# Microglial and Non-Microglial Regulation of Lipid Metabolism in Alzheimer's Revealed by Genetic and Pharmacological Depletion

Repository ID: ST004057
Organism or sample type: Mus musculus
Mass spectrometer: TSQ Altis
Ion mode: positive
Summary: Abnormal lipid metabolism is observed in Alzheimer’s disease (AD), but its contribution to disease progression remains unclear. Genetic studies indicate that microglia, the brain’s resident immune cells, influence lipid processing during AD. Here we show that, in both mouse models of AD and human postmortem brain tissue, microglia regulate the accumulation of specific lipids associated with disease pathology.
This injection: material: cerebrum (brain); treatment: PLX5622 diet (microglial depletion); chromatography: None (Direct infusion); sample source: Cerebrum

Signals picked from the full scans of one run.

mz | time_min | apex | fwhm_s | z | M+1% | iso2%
746.7 | 0.76 | 1.6e6 | 30 | - | - | -
826.2 | 0.76 | 3.2e5 | 6 | - | - | -
601.1 | 0.76 | 3.1e5 | 6 | - | - | -
944.0 | 0.76 | 2.9e5 | 23 | - | - | -
916.4 | 0.76 | 2.8e5 | 49 | - | - | -
927.8 | 0.76 | 2.6e5 | 18 | - | - | -
938.5 | 0.76 | 2.6e5 | 57 | - | - | -
966.5 | 0.76 | 2.2e5 | 31 | - | - | -
926.0 | 0.76 | 2.1e5 | 34 | - | - | -
913.1 | 0.76 | 2.1e5 | 11 | - | - | -
954.1 | 0.76 | 2.0e5 | 7 | - | - | -
609.0 | 0.76 | 1.6e5 | 18 | - | - | -
902.2 | 0.78 | 2.8e5 | 15 | - | - | -
952.5 | 0.78 | 2.6e5 | 43 | 1 | 75 | -
930.6 | 0.78 | 2.3e5 | 18 | - | - | -
714.7 | 0.78 | 2.3e5 | 9 | - | - | -
992.9 | 0.78 | 2.0e5 | 28 | - | - | -
750.7 | 0.79 | 8.9e5 | 9 | - | - | -
688.3 | 0.79 | 3.0e5 | 27 | - | - | -
908.5 | 0.79 | 2.4e5 | 22 | - | - | -
873.1 | 0.79 | 2.1e5 | 14 | - | - | -
604.9 | 0.79 | 1.7e5 | 17 | - | - | -
629.6 | 0.80 | 3.2e5 | 10 | - | - | -
970.8 | 0.80 | 3.0e5 | 9 | - | - | -
984.8 | 0.80 | 2.5e5 | 22 | - | - | -
918.1 | 0.80 | 2.2e5 | 5 | - | - | -
983.8 | 0.80 | 2.1e5 | 9 | - | - | -
962.1 | 0.80 | 1.9e5 | 12 | - | - | -
634.8 | 0.80 | 1.5e5 | 7 | - | - | -
687.8 | 0.82 | 2.3e5 | 5 | - | - | -
977.8 | 0.82 | 2.2e5 | 9 | - | - | -
958.0 | 0.82 | 2.0e5 | 30 | - | - | -
668.0 | 0.82 | 2.0e5 | 13 | - | - | -
611.4 | 0.82 | 1.7e5 | 11 | - | - | -
997.0 | 0.83 | 2.0e5 | 5 | - | - | -
634.1 | 0.83 | 1.9e5 | 4 | - | - | -
651.1 | 0.83 | 1.8e5 | 7 | - | - | -
892.7 | 0.84 | 2.7e5 | 18 | - | - | -
933.6 | 0.84 | 2.2e5 | 26 | - | - | -
990.0 | 0.84 | 2.0e5 | 9 | - | - | -
618.9 | 0.84 | 2.0e5 | 9 | - | - | -
607.7 | 0.84 | 1.1e5 | 10 | - | - | -
913.6 | 0.86 | 4.5e5 | 17 | - | - | -
965.2 | 0.86 | 2.7e5 | 8 | - | - | -
932.9 | 0.86 | 2.2e5 | 10 | - | - | -
922.2 | 0.86 | 2.1e5 | 18 | - | - | -
745.6 | 0.87 | 4.8e5 | 26 | - | - | -
719.8 | 0.87 | 2.4e5 | 9 | - | - | -
907.2 | 0.87 | 1.8e5 | 7 | - | - | -
611.8 | 0.87 | 1.4e5 | 8 | - | - | -
959.0 | 0.88 | 2.8e5 | 14 | - | - | -
876.2 | 0.88 | 2.5e5 | 35 | - | - | -
990.8 | 0.88 | 2.4e5 | 4 | - | - | -
951.4 | 0.88 | 2.2e5 | 26 | - | - | -
627.2 | 0.88 | 2.0e5 | 26 | - | - | -
663.1 | 0.88 | 1.6e5 | 27 | - | - | -
620.1 | 0.88 | 1.5e5 | 29 | - | - | -
980.2 | 0.90 | 2.4e5 | 20 | 1 | 87 | -
645.8 | 0.90 | 2.2e5 | 6 | - | - | -
997.4 | 0.90 | 2.2e5 | 13 | - | - | -
993.0 | 0.90 | 2.2e5 | 5 | - | - | -
982.1 | 0.90 | 2.2e5 | 46 | - | - | -
986.3 | 0.90 | 2.0e5 | 8 | - | - | -
995.5 | 0.90 | 1.9e5 | 14 | - | - | -
678.3 | 0.90 | 1.9e5 | 34 | - | - | -
955.4 | 0.91 | 2.3e5 | 43 | - | - | -
622.0 | 0.91 | 1.4e5 | 7 | - | - | -
934.8 | 0.92 | 2.5e5 | 18 | - | - | -
717.9 | 0.92 | 2.5e5 | 12 | - | - | -
624.9 | 0.92 | 2.0e5 | 8 | - | - | -
648.6 | 0.92 | 2.0e5 | 4 | - | - | -
661.9 | 0.92 | 1.5e5 | 6 | - | - | -
611.0 | 0.92 | 1.3e5 | 6 | - | - | -
858.3 | 0.94 | 3.4e5 | 28 | - | - | -
943.7 | 0.94 | 3.0e5 | 24 | - | - | -
887.1 | 0.94 | 2.8e5 | 20 | - | - | -
867.2 | 0.94 | 2.5e5 | 16 | - | - | -
964.7 | 0.94 | 2.3e5 | 47 | 1 | 96 | -
989.5 | 0.94 | 2.1e5 | 9 | - | - | -
853.0 | 0.94 | 2.1e5 | 6 | - | - | -
720.2 | 0.95 | 2.7e5 | 15 | - | - | -
905.1 | 0.95 | 2.2e5 | 10 | - | - | -
668.5 | 0.95 | 2.0e5 | 25 | - | - | -
874.1 | 0.96 | 1.6e5 | 8 | - | - | -
750.9 | 0.98 | 6.2e5 | 7 | - | - | -
968.9 | 0.98 | 2.8e5 | 16 | - | - | -
949.4 | 0.98 | 2.5e5 | 25 | - | - | -
962.7 | 0.98 | 2.3e5 | 17 | - | - | -
950.9 | 0.98 | 2.3e5 | 28 | - | - | -
960.7 | 0.98 | 2.2e5 | 48 | - | - | -
937.1 | 0.98 | 2.1e5 | 6 | - | - | -
932.2 | 0.98 | 2.1e5 | 36 | - | - | -
939.4 | 0.98 | 2.0e5 | 22 | - | - | -
967.1 | 0.98 | 2.0e5 | 10 | - | - | -
712.0 | 0.99 | 4.1e5 | 9 | - | - | -
826.3 | 0.99 | 3.7e5 | 10 | - | - | -
667.3 | 0.99 | 2.7e5 | 28 | - | - | -
954.5 | 0.99 | 2.4e5 | 16 | - | - | -
939.8 | 0.99 | 2.3e5 | 33 | - | - | -
979.3 | 0.99 | 2.1e5 | 12 | - | - | -
964.2 | 0.99 | 2.1e5 | 37 | - | - | -
620.5 | 0.99 | 1.6e5 | 12 | - | - | -
671.6 | 0.99 | 1.6e5 | 8 | - | - | -
604.9 | 0.99 | 1.5e5 | 6 | - | - | -
606.1 | 0.99 | 1.4e5 | 7 | - | - | -
909.6 | 1.00 | 2.8e5 | 26 | - | - | -
988.8 | 1.00 | 1.9e5 | 5 | - | - | -
619.4 | 1.00 | 1.7e5 | 38 | - | - | -
665.1 | 1.00 | 1.5e5 | 20 | - | - | -
618.1 | 1.00 | 1.5e5 | 9 | - | - | -
640.8 | 1.00 | 1.4e5 | 25 | - | - | -
896.4 | 1.02 | 3.3e5 | 26 | - | - | -
885.8 | 1.02 | 3.1e5 | 14 | - | - | -
929.7 | 1.02 | 2.9e5 | 44 | - | - | -
971.9 | 1.02 | 2.5e5 | 10 | - | - | -
931.8 | 1.02 | 2.3e5 | 33 | - | - | -
946.2 | 1.02 | 2.3e5 | 39 | - | - | -
904.2 | 1.02 | 2.2e5 | 18 | - | - | -
945.0 | 1.02 | 2.1e5 | 6 | - | - | -
924.1 | 1.02 | 2.1e5 | 13 | - | - | -
961.9 | 1.02 | 2.1e5 | 4 | - | - | -
639.9 | 1.02 | 1.6e5 | 18 | - | - | -
914.3 | 1.03 | 3.7e5 | 6 | - | - | -
912.7 | 1.03 | 2.9e5 | 37 | - | - | -
729.8 | 1.03 | 2.7e5 | 13 | - | - | -
930.2 | 1.03 | 2.5e5 | 22 | - | - | -
998.2 | 1.03 | 2.5e5 | 12 | - | - | -
892.3 | 1.03 | 2.4e5 | 11 | - | - | -
647.5 | 1.03 | 2.3e5 | 28 | - | - | -
944.7 | 1.03 | 2.3e5 | 21 | - | - | -
949.0 | 1.03 | 2.2e5 | 18 | - | - | -
958.6 | 1.03 | 2.2e5 | 58 | - | - | -
891.4 | 1.03 | 2.0e5 | 13 | - | - | -
616.6 | 1.03 | 1.7e5 | 12 | - | - | -
746.3 | 1.04 | 1.3e6 | 26 | - | - | -
869.8 | 1.04 | 3.3e5 | 10 | - | - | -
868.7 | 1.04 | 3.2e5 | 21 | - | - | -
714.1 | 1.04 | 2.7e5 | 8 | - | - | -
874.5 | 1.04 | 2.7e5 | 14 | - | - | -
627.6 | 1.04 | 2.5e5 | 9 | - | - | -
998.7 | 1.04 | 2.5e5 | 34 | - | - | -
983.8 | 1.04 | 2.5e5 | 10 | - | - | -
717.1 | 1.04 | 2.5e5 | 6 | - | - | -
911.4 | 1.04 | 2.3e5 | 29 | - | - | -
649.0 | 1.04 | 2.2e5 | 11 | - | - | -
996.0 | 1.04 | 2.1e5 | 14 | - | - | -
706.3 | 1.04 | 2.1e5 | 6 | - | - | -
956.4 | 1.04 | 2.0e5 | 26 | - | - | -
908.8 | 1.04 | 1.9e5 | 10 | - | - | -
612.5 | 1.04 | 1.8e5 | 7 | - | - | -
618.9 | 1.04 | 1.8e5 | 4 | - | - | -
642.2 | 1.04 | 1.4e5 | 14 | - | - | -
727.6 | 1.06 | 4.3e5 | 54 | - | - | -
857.2 | 1.06 | 2.7e5 | 4 | - | - | -
867.0 | 1.06 | 2.5e5 | 5 | - | - | -
934.5 | 1.06 | 2.5e5 | 9 | - | - | -
879.8 | 1.06 | 2.5e5 | 10 | - | - | -
935.3 | 1.06 | 2.4e5 | 29 | - | - | -
956.0 | 1.06 | 2.3e5 | 16 | - | - | -
985.8 | 1.06 | 2.0e5 | 10 | - | - | -
659.8 | 1.06 | 1.9e5 | 6 | - | - | -
906.2 | 1.07 | 2.7e5 | 28 | - | - | -
936.6 | 1.07 | 2.6e5 | 34 | - | - | -
994.4 | 1.07 | 2.4e5 | 18 | - | - | -
922.1 | 1.07 | 2.3e5 | 17 | - | - | -
943.0 | 1.07 | 2.3e5 | 14 | - | - | -
885.4 | 1.07 | 2.2e5 | 3 | - | - | -
827.8 | 1.08 | 4.0e5 | 14 | - | - | -
968.0 | 1.08 | 2.2e5 | 14 | - | - | -
973.5 | 1.08 | 2.2e5 | 27 | - | - | -
952.1 | 1.08 | 1.9e5 | 11 | - | - | -
608.7 | 1.08 | 1.5e5 | 15 | - | - | -
634.2 | 1.08 | 1.1e5 | 6 | - | - | -
976.5 | 1.10 | 2.3e5 | 10 | - | - | -
997.8 | 1.10 | 2.0e5 | 17 | - | - | -
938.4 | 1.10 | 1.9e5 | 6 | - | - | -
643.5 | 1.10 | 1.4e5 | 11 | - | - | -
610.4 | 1.10 | 1.1e5 | 3 | - | - | -
688.6 | 1.11 | 2.9e5 | 13 | - | - | -
601.7 | 1.11 | 2.4e5 | 12 | - | - | -
988.1 | 1.11 | 2.4e5 | 35 | 1 | 84 | -
676.8 | 1.11 | 2.2e5 | 7 | - | - | -
637.0 | 1.11 | 2.0e5 | 16 | - | - | -
880.3 | 1.11 | 1.9e5 | 7 | - | - | -
940.2 | 1.12 | 2.1e5 | 13 | - | - | -
945.5 | 1.12 | 2.0e5 | 18 | - | - | -
884.1 | 1.12 | 1.5e5 | 9 | - | - | -
728.1 | 1.14 | 3.2e5 | 6 | - | - | -
969.2 | 1.14 | 2.8e5 | 10 | - | - | -
922.6 | 1.14 | 2.3e5 | 47 | - | - | -
886.6 | 1.15 | 2.9e5 | 67 | - | - | -
959.1 | 1.15 | 2.4e5 | 14 | - | - | -
953.3 | 1.15 | 2.4e5 | 60 | - | - | -
882.4 | 1.15 | 2.2e5 | 23 | - | - | -
998.1 | 1.15 | 2.1e5 | 7 | - | - | -
918.0 | 1.15 | 2.1e5 | 23 | - | - | -
944.5 | 1.15 | 2.0e5 | 13 | - | - | -
668.7 | 1.15 | 1.9e5 | 18 | - | - | -
617.0 | 1.15 | 1.9e5 | 11 | - | - | -
936.1 | 1.16 | 2.2e5 | 5 | 1 | 90 | -
